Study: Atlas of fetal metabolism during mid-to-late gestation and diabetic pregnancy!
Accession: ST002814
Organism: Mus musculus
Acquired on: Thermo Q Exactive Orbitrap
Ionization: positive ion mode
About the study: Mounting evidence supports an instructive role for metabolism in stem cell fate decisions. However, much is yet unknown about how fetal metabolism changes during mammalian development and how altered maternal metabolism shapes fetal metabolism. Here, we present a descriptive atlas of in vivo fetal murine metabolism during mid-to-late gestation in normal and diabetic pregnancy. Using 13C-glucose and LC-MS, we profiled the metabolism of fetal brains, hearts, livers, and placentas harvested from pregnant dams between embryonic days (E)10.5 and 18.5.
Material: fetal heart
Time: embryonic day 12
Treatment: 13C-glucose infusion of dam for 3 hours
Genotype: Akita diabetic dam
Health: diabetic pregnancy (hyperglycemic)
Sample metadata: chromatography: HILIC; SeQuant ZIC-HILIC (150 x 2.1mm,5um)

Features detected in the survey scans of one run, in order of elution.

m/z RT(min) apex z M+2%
170.0930 11.46 4.0e3 - -
128.9538 11.52 6.0e4 - -
193.0950 11.52 4.6e4 - -
144.9276 11.52 3.1e4 - -
168.9462 11.52 2.1e4 - -
120.9726 11.52 1.6e4 - -
223.9545 11.52 1.3e4 - -
180.9041 11.52 1.2e4 - -
242.9994 11.52 1.1e4 - -
274.0569 11.52 1.0e4 - -
166.9751 11.52 8.7e3 - -
203.1505 11.52 6.2e3 - -
78.9564 11.52 6.0e3 - -
184.9203 11.52 5.7e3 - -
218.1502 11.52 5.4e3 - -
320.9277 11.52 3.8e3 - -
203.9559 11.58 2.5e4 - -
209.0690 11.58 2.5e4 - -
308.0910 11.58 2.3e4 - -
346.9819 11.58 6.3e3 - -
251.9782 11.58 4.9e3 - -
402.8762 11.58 4.8e3 - -
143.0486 11.58 4.8e3 - -
170.1289 11.58 4.1e3 - -
161.0922 11.58 3.7e3 - -
251.1602 11.64 1.5e5 1 12
598.0681 11.64 1.2e5 1 18
257.1801 11.64 6.3e4 - -
603.0241 11.64 4.9e4 1 16
405.0093 11.64 3.5e4 - -
604.0881 11.64 3.0e4 - -
261.1211 11.64 1.9e4 - -
601.0777 11.64 1.9e4 1 -
254.1699 11.64 1.6e4 - -
625.0061 11.64 1.6e4 - -
422.0357 11.64 1.5e4 - -
160.1081 11.64 1.1e4 - -
609.0443 11.64 1.1e4 - -
197.0087 11.64 9.7e3 - -
714.8110 11.64 6.5e3 - -
405.1994 11.64 6.3e3 - -
153.9579 11.64 5.0e3 - -
244.0335 11.64 4.8e3 - -
195.9831 11.64 3.8e3 - -
255.0976 11.70 1.4e4 - -
186.9442 11.70 1.3e4 - -
274.9939 11.70 6.5e3 - -
302.9170 11.70 6.1e3 - -
277.0950 11.70 5.3e3 - -
138.0663 11.70 4.2e3 - -
268.1039 11.70 4.1e3 - -
304.9368 11.76 8.6e3 - -
380.8944 11.76 5.6e3 - -
193.0021 11.76 5.5e3 - -
216.1233 11.76 4.2e3 - -
163.0329 11.81 8.4e3 - -
396.9161 11.81 7.7e3 - -
400.8875 11.81 7.4e3 - -
179.0105 11.81 6.6e3 - -
351.9372 11.81 6.0e3 - -
250.9943 11.81 5.2e3 - -
212.9858 11.81 5.0e3 - -
487.2131 11.87 1.4e4 - -
391.9607 11.87 9.1e3 - -
375.9380 11.87 8.2e3 - -
244.9329 11.87 7.0e3 - -
215.0765 11.87 6.2e3 - -
220.1777 11.87 5.7e3 - -
268.1632 11.87 5.6e3 - -
113.1078 11.87 4.9e3 - -
325.1604 11.93 1.8e5 1 -
347.1422 11.93 4.8e4 - -
346.0452 11.93 8.6e3 - -
258.1566 11.93 8.0e3 - -
320.2180 11.99 1.4e5 1 14
147.0650 11.99 7.0e4 - -
326.2380 11.99 5.6e4 - -
231.0693 11.99 4.8e4 - -
84.0813 11.99 4.6e4 - -
147.1256 11.99 3.4e4 - -
225.0523 11.99 3.2e4 - -
147.1009 11.99 3.2e4 - -
235.0804 11.99 2.5e4 - -
212.0815 11.99 2.4e4 - -
212.0755 11.99 2.1e4 - -
212.1178 11.99 2.0e4 - -
147.1226 11.99 1.7e4 - -
324.0628 11.99 1.6e4 - -
323.2281 11.99 1.5e4 - -
523.9981 11.99 1.5e4 - -
291.0239 11.99 1.4e4 - -
367.0308 11.99 1.3e4 - -
396.1474 11.99 1.1e4 - -
204.1345 11.99 1.1e4 - -
305.0184 11.99 9.9e3 - -
251.0546 11.99 7.8e3 - -
216.0666 11.99 7.7e3 - -
172.1697 11.99 7.1e3 - -
369.1240 11.99 7.0e3 - -
274.2739 11.99 6.8e3 - -
